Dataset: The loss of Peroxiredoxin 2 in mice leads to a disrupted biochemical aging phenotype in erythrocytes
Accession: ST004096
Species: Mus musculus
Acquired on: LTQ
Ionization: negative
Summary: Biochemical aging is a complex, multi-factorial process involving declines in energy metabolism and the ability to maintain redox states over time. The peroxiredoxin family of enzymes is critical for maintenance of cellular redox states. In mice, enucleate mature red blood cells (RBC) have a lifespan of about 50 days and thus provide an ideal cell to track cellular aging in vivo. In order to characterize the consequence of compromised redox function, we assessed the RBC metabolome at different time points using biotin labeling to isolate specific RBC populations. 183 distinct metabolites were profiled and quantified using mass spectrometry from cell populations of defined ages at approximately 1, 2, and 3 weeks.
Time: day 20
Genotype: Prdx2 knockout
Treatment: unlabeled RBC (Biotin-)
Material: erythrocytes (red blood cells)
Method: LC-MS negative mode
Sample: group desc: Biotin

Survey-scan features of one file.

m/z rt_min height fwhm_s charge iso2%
530.8 0.54 4.1e4 2 1 4
364.9 0.54 1.8e4 2 1 5
265.0 0.55 3.5e5 3 1 -
132.1 0.55 5.0e4 3 - -
339.0 0.56 2.5e4 3 - -
450.8 0.56 2.1e4 2 - -
185.0 0.57 1.2e5 2 - -
191.1 0.57 3.7e4 3 1 -
354.1 0.59 3.0e4 3 - -
362.8 0.59 1.9e4 2 1 -
259.1 0.60 2.2e5 3 1 3
356.9 0.60 9.8e4 3 1 -
454.7 0.60 7.7e4 3 1 6
289.1 0.60 3.6e4 3 1 -
386.9 0.60 1.9e4 3 - -
650.6 0.60 1.8e4 2 1 11
194.9 0.61 2.6e5 3 - -
143.0 0.61 1.6e5 3 1 -
292.8 0.61 1.0e5 3 - -
390.7 0.61 7.3e4 2 - -
171.1 0.61 3.9e4 3 1 -
488.4 0.61 3.7e4 4 - -
552.6 0.61 3.5e4 2 1 -
115.0 0.61 2.7e4 3 1 -
117.1 0.61 2.5e4 3 - -
506.0 0.62 2.7e4 2 1 -
488.6 0.62 2.6e4 3 - -
708.8 0.63 1.2e5 2 1 11
146.1 0.63 8.3e4 3 - -
132.1 0.63 6.4e4 3 - -
565.1 0.63 3.0e4 3 - -
244.0 0.63 2.8e4 2 - -
230.0 0.63 2.3e4 2 - -
306.2 0.63 2.2e4 2 - -
806.8 0.63 1.7e4 2 - -
611.2 0.64 2.4e5 3 1 15
133.1 0.64 2.2e5 4 - -
207.0 0.64 3.5e4 2 1 -
302.9 0.64 5.0e4 2 1 -
181.9 0.64 5.0e4 2 - -
294.9 0.64 2.2e4 2 1 -
327.9 0.64 1.7e4 2 - -
193.8 0.65 5.7e4 2 - -
195.9 0.65 5.7e4 3 - -
197.8 0.65 3.9e4 2 - -
515.3 0.65 3.0e4 2 - -
168.0 0.65 2.5e4 2 - -
513.1 0.65 2.4e4 2 - -
463.8 0.65 2.3e4 4 - -
460.5 0.65 2.0e4 3 - -
517.3 0.66 4.3e4 2 - -
464.4 0.66 2.6e4 2 1 -
141.0 0.66 2.4e4 2 - -
99.2 0.67 1.8e5 3 - -
201.0 0.67 1.9e4 3 - -
199.0 0.67 1.8e4 2 - -
119.1 0.67 9.2e4 1 - -
633.2 0.67 6.6e4 2 1 -
506.0 0.67 3.1e4 2 - -
109.1 0.67 2.9e4 1 - -
111.0 0.67 2.7e4 1 - -
202.9 0.67 2.5e4 2 - -
214.9 0.67 2.3e4 2 - -
305.2 0.68 2.4e5 2 - -
125.1 0.68 1.8e5 2 - -
228.8 0.68 1.1e5 2 - -
127.1 0.68 6.0e4 2 - -
649.2 0.68 5.5e4 2 1 -
266.8 0.68 4.8e4 3 - -
350.7 0.68 3.4e4 2 - -
671.2 0.68 3.3e4 2 - -
566.3 0.68 2.8e4 3 - -
625.6 0.68 2.7e4 2 - -
434.7 0.68 2.7e4 3 - -
655.3 0.68 2.7e4 3 - -
538.6 0.68 2.6e4 2 1 -
648.5 0.68 2.6e4 2 - -
693.4 0.68 2.5e4 4 - -
561.4 0.68 2.3e4 4 - -
666.0 0.68 2.2e4 4 - -
558.1 0.68 2.2e4 2 - -
574.3 0.68 2.2e4 2 - -
546.9 0.68 2.2e4 5 - -
642.7 0.68 2.0e4 2 - -
562.6 0.68 1.9e4 4 - -
690.1 0.68 1.9e4 3 - -
698.5 0.68 1.8e4 3 - -
250.7 0.68 1.8e4 3 - -
636.3 0.68 1.8e4 2 - -
576.7 0.68 1.7e4 4 - -
459.7 0.68 1.7e4 3 - -
320.7 0.68 1.7e4 2 - -
744.7 0.68 1.7e4 4 - -
161.0 0.69 4.0e5 5 - -
145.1 0.69 3.7e5 5 - -
135.0 0.69 2.5e5 3 1 19
244.8 0.69 2.0e5 2 - -
260.8 0.69 1.6e5 2 - -
344.6 0.69 1.4e5 2 - -
360.6 0.69 1.0e5 2 - -
366.6 0.69 7.3e4 2 - -
382.6 0.69 6.8e4 2 - -
328.5 0.69 6.7e4 2 - -
129.1 0.69 5.8e4 5 - -
482.4 0.69 5.5e4 1 - -
466.5 0.69 4.8e4 2 1 -
488.4 0.69 4.8e4 2 1 -
549.9 0.69 4.4e4 2 1 -
450.6 0.69 4.2e4 2 1 -
163.0 0.69 4.2e4 5 - -
672.1 0.69 3.9e4 1 1 -
708.8 0.69 3.5e4 4 1 -
388.7 0.69 3.5e4 2 - -
687.9 0.69 3.4e4 3 1 -
516.4 0.69 3.4e4 2 - -
582.3 0.69 3.4e4 3 - -
404.7 0.69 3.3e4 2 - -
124.1 0.69 3.1e4 6 - -
548.7 0.69 3.0e4 4 - -
262.9 0.69 3.0e4 4 - -
428.5 0.69 3.0e4 2 1 -
620.4 0.69 2.9e4 3 1 -
583.6 0.69 2.9e4 1 - -
472.5 0.69 2.9e4 3 1 -
484.4 0.69 2.8e4 3 - -
272.7 0.69 2.7e4 4 - -
624.2 0.69 2.7e4 2 - -
626.5 0.69 2.7e4 5 - -
618.3 0.69 2.6e4 4 - -
246.9 0.69 2.6e4 5 - -
670.4 0.69 2.6e4 2 - -
504.4 0.69 2.6e4 2 - -
674.2 0.69 2.6e4 4 1 -
726.0 0.69 2.6e4 2 - -
604.1 0.69 2.5e4 4 1 -
520.4 0.69 2.5e4 4 1 -
640.4 0.69 2.5e4 2 - -
288.8 0.69 2.4e4 4 - -
703.8 0.69 2.4e4 3 - -
545.8 0.69 2.4e4 3 - -
702.2 0.69 2.4e4 3 - -
652.4 0.69 2.4e4 2 - -
384.6 0.69 2.3e4 3 - -
524.5 0.69 2.3e4 2 - -
644.8 0.69 2.3e4 3 1 -
533.6 0.69 2.2e4 3 - -
381.9 0.69 2.2e4 2 - -
458.5 0.69 2.2e4 4 - -
147.1 0.69 2.2e4 3 - -
543.9 0.69 2.2e4 3 - -
585.4 0.69 2.1e4 2 - -
362.7 0.69 2.1e4 2 - -
684.9 0.69 2.1e4 4 1 -
808.9 0.69 2.1e4 4 - -
638.4 0.69 2.1e4 4 - -
752.1 0.69 2.1e4 5 - -
526.4 0.69 2.1e4 3 - -
827.6 0.69 2.0e4 2 - -
635.3 0.69 2.0e4 2 - -
464.7 0.69 2.0e4 2 - -
654.2 0.69 2.0e4 4 - -
535.9 0.69 2.0e4 4 - -
256.9 0.69 1.9e4 5 - -
475.5 0.69 1.8e4 2 - -
668.0 0.69 1.8e4 4 - -
695.7 0.69 1.8e4 3 - -
762.1 0.69 1.8e4 4 - -
506.7 0.69 1.8e4 4 - -
584.5 0.69 1.8e4 2 - -
602.9 0.69 1.8e4 4 - -
742.6 0.69 1.7e4 2 - -
712.1 0.69 1.7e4 3 - -
792.2 0.69 1.7e4 3 - -
793.1 0.69 1.7e4 4 - -
528.2 0.69 1.7e4 2 - -
525.5 0.69 1.7e4 2 - -
179.1 0.69 8.5e4 2 - -
189.1 0.69 6.0e4 2 - -
212.9 0.69 6.0e4 2 - -
507.7 0.69 4.0e4 3 - -
683.4 0.69 3.3e4 2 - -
567.1 0.69 2.8e4 2 1 -
282.9 0.69 2.8e4 3 - -
398.7 0.69 2.7e4 2 - -
704.7 0.69 2.7e4 4 - -
766.4 0.69 2.6e4 3 1 -
569.5 0.69 2.5e4 4 - -
680.7 0.69 2.5e4 3 - -
682.0 0.69 2.4e4 4 - -
614.5 0.69 2.4e4 3 - -
778.0 0.69 2.4e4 3 - -
622.5 0.69 2.3e4 3 1 -
697.6 0.69 2.3e4 5 - -
556.3 0.69 2.2e4 3 - -
691.5 0.69 2.1e4 4 1 -
554.4 0.69 2.1e4 2 - -
811.5 0.69 2.1e4 2 1 -
629.0 0.69 2.0e4 4 - -
444.7 0.69 2.0e4 5 - -
647.5 0.69 2.0e4 4 - -
717.2 0.69 2.0e4 5 - -
468.6 0.69 2.0e4 2 - -
560.5 0.69 2.0e4 3 - -
590.7 0.69 2.0e4 5 - -
244.2 0.69 2.0e4 3 - -
572.5 0.69 1.9e4 5 - -
642.0 0.69 1.9e4 5 - -
559.6 0.69 1.9e4 3 - -
659.7 0.69 1.9e4 5 - -
581.6 0.69 1.9e4 3 - -
608.6 0.69 1.9e4 3 - -
728.4 0.69 1.9e4 4 - -
680.1 0.69 1.8e4 4 - -
769.2 0.69 1.8e4 5 - -
664.5 0.69 1.8e4 2 - -
570.6 0.69 1.8e4 4 - -
850.0 0.69 1.8e4 4 - -
702.6 0.69 1.7e4 3 - -
830.6 0.69 1.7e4 3 - -
150.9 0.70 5.4e5 2 1 -
308.0 0.70 4.6e4 6 - -
122.1 0.70 2.5e4 5 - -
453.7 0.70 2.5e4 4 - -
753.3 0.70 2.3e4 4 - -
810.4 0.70 2.3e4 4 - -
493.6 0.70 2.2e4 5 - -
716.7 0.70 2.2e4 3 - -
694.8 0.70 2.2e4 3 - -
522.3 0.70 2.1e4 3 - -
491.8 0.70 2.1e4 4 1 -
553.5 0.70 2.0e4 3 - -
736.8 0.70 2.0e4 3 1 -
149.1 0.70 1.9e4 11 - -
228.2 0.70 1.8e4 4 - -
387.8 0.70 1.7e4 3 - -
391.7 0.70 1.7e4 4 - -
724.9 0.70 1.7e4 5 - -
662.9 0.70 1.7e4 2 - -
722.8 0.70 1.7e4 4 - -
735.7 0.70 1.7e4 4 - -
775.6 0.70 1.7e4 2 - -
360.0 0.70 1.7e4 3 - -
186.1 0.71 1.0e6 3 1 3
285.9 0.71 1.5e5 3 1 16
276.1 0.71 1.2e5 2 - -
231.1 0.71 6.5e4 3 - -
385.7 0.71 4.7e4 3 - -
268.0 0.71 4.4e4 4 - -
594.8 0.71 3.9e4 4 1 -
222.1 0.71 3.8e4 3 - -
219.1 0.71 3.4e4 3 - -
407.8 0.71 3.2e4 3 - -
224.0 0.71 3.0e4 4 - -
395.1 0.71 2.7e4 2 - -
313.9 0.71 2.7e4 3 - -
694.4 0.71 2.6e4 3 - -
591.7 0.71 2.5e4 4 - -
494.8 0.71 2.5e4 4 - -
678.7 0.71 2.5e4 3 - -
636.0 0.71 2.4e4 3 - -
840.8 0.71 2.3e4 3 - -
275.1 0.71 2.3e4 3 - -
758.4 0.71 2.2e4 4 - -
609.9 0.71 2.1e4 4 - -
663.7 0.71 2.1e4 3 - -
593.0 0.71 2.0e4 4 - -
183.2 0.71 2.0e4 3 - -
609.4 0.71 2.0e4 5 - -
593.7 0.71 2.0e4 3 - -
448.6 0.71 1.9e4 2 - -
850.9 0.71 1.9e4 3 - -
749.1 0.71 1.9e4 4 - -
498.6 0.71 1.8e4 2 - -
297.9 0.71 1.7e4 2 - -
707.4 0.71 1.7e4 5 - -
245.9 0.71 1.7e4 4 - -
232.1 0.71 3.0e5 3 1 5
185.2 0.71 2.1e5 3 - -
373.0 0.71 1.1e5 3 1 11
270.0 0.71 1.0e5 4 1 14
411.0 0.71 9.0e4 3 1 24
469.6 0.71 5.7e4 3 1 -
269.2 0.71 4.8e4 3 - -
372.1 0.71 4.7e4 2 - -
369.8 0.71 4.3e4 4 1 -
184.2 0.71 3.7e4 3 - -
485.6 0.71 3.4e4 4 - -
254.1 0.71 3.2e4 3 - -
229.9 0.71 2.7e4 4 - -
410.1 0.71 2.7e4 3 - -
251.9 0.71 2.6e4 3 - -
669.6 0.71 2.6e4 2 - -
607.7 0.71 2.4e4 4 - -
407.3 0.71 2.1e4 3 - -
825.6 0.71 1.9e4 3 1 -
658.6 0.71 1.9e4 3 - -
600.1 0.71 1.8e4 3 - -
657.6 0.71 1.8e4 3 - -
668.7 0.71 1.8e4 3 - -
852.9 0.71 1.8e4 3 1 -
617.1 0.71 1.7e4 3 - -
432.9 0.71 1.7e4 4 - -
573.2 0.71 1.7e4 3 - -
522.8 0.71 1.7e4 5 - -
746.1 0.71 1.7e4 1 1 -
285.0 0.72 4.9e4 3 - -
106.5 0.72 4.1e4 6 - -
510.8 0.72 3.3e4 4 1 -
323.8 0.72 2.6e4 4 - -
509.8 0.72 2.5e4 4 - -
471.7 0.72 2.4e4 3 - -
368.8 0.72 2.3e4 3 - -
797.2 0.72 2.3e4 2 - -
606.7 0.72 2.3e4 3 - -
532.8 0.72 2.2e4 4 - -
719.8 0.72 2.0e4 3 - -
456.9 0.72 2.0e4 4 - -
738.3 0.72 1.7e4 3 - -
879.5 0.72 1.7e4 4 - -
555.8 0.72 1.7e4 2 - -
856.6 0.73 2.3e4 3 - -
128.2 0.73 2.0e4 3 - -
291.9 0.73 1.8e4 3 - -
148.9 0.74 2.5e4 4 - -
443.8 0.74 1.7e4 6 - -
427.7 0.75 1.9e4 3 - -
530.8 0.75 1.7e4 2 1 -
344.1 0.76 9.0e4 3 - -
154.1 0.76 1.9e4 3 - -
306.1 0.76 5.2e5 3 1 -
328.1 0.76 3.5e4 3 - -
173.1 0.77 5.6e4 3 - -
355.1 0.77 4.4e4 3 1 -
130.1 0.77 2.8e4 3 - -
346.1 0.78 1.4e5 3 1 3
207.8 0.79 1.8e4 3 1 21
228.0 0.82 1.1e5 2 1 -
113.1 0.83 2.8e4 2 - -
107.0 0.91 1.6e5 129 - -
263.8 0.95 4.6e4 3 1 3
151.1 1.11 3.9e5 2 1 5
196.9 1.11 2.5e4 3 1 -
302.8 1.12 1.9e4 2 1 11
455.0 1.19 6.6e4 2 1 14
135.1 1.21 4.1e4 2 - -
229.8 1.27 1.7e4 3 1 -
168.0 1.28 7.7e4 3 1 -
661.8 1.32 7.4e5 2 1 5
243.0 1.36 3.8e4 2 1 -
218.1 1.39 3.5e4 2 1 3
133.2 1.41 8.7e5 2 1 -
178.9 1.41 4.6e4 2 1 -
194.8 1.41 3.0e4 2 1 -
224.1 1.44 1.8e4 2 1 -
138.1 1.52 7.4e4 2 1 -
121.1 1.73 5.4e4 13 - -
435.0 1.79 6.6e4 2 1 8
193.1 1.84 1.7e4 2 - -
435.0 1.89 3.6e4 2 1 9
240.1 1.89 3.3e4 2 1 -
122.4 1.89 2.3e4 4 - -
172.1 1.90 5.6e5 2 1 1
171.4 1.90 6.2e4 2 - -
218.0 1.90 2.8e4 2 1 5
233.8 1.90 1.8e4 2 1 -
105.2 1.98 2.2e4 279 - -
208.2 2.14 1.8e6 2 1 2
417.0 2.14 2.3e5 2 1 6
253.9 2.14 1.2e5 2 - -
625.7 2.14 6.6e4 3 1 5
207.3 2.15 1.3e5 3 - -
416.2 2.15 5.3e4 3 - -
253.3 2.15 4.3e4 3 - -
624.7 2.15 2.1e4 2 - -
359.1 2.20 2.6e4 2 1 4
115.2 2.53 2.1e4 4 - -
122.9 2.65 7.4e4 207 - -
178.1 2.77 1.7e4 2 - -
106.5 2.82 2.3e4 3 - -
213.0 2.86 7.3e4 2 - -
274.8 2.86 5.0e4 2 1 -
106.5 2.90 3.0e4 3 - -
198.1 2.90 2.7e6 2 1 -
200.1 2.90 8.5e5 2 1 1
396.8 2.90 1.9e5 2 1 -
398.8 2.90 1.3e5 2 1 18
243.8 2.90 9.5e4 2 1 28
259.7 2.90 5.2e4 2 1 21
259.0 2.90 2.2e4 2 - -
226.1 3.09 2.0e4 2 - -
242.0 3.14 4.7e5 2 1 -
244.0 3.14 4.2e5 2 1 1
486.7 3.14 4.4e4 2 1 -
484.7 3.14 2.2e4 3 1 -
488.7 3.14 2.1e4 2 1 5
462.2 3.14 1.9e4 2 1 13
143.1 3.65 4.6e4 3 - -
281.2 3.81 3.6e4 2 1 -
150.1 3.94 2.1e4 4 - -
158.3 4.05 4.1e6 2 1 1
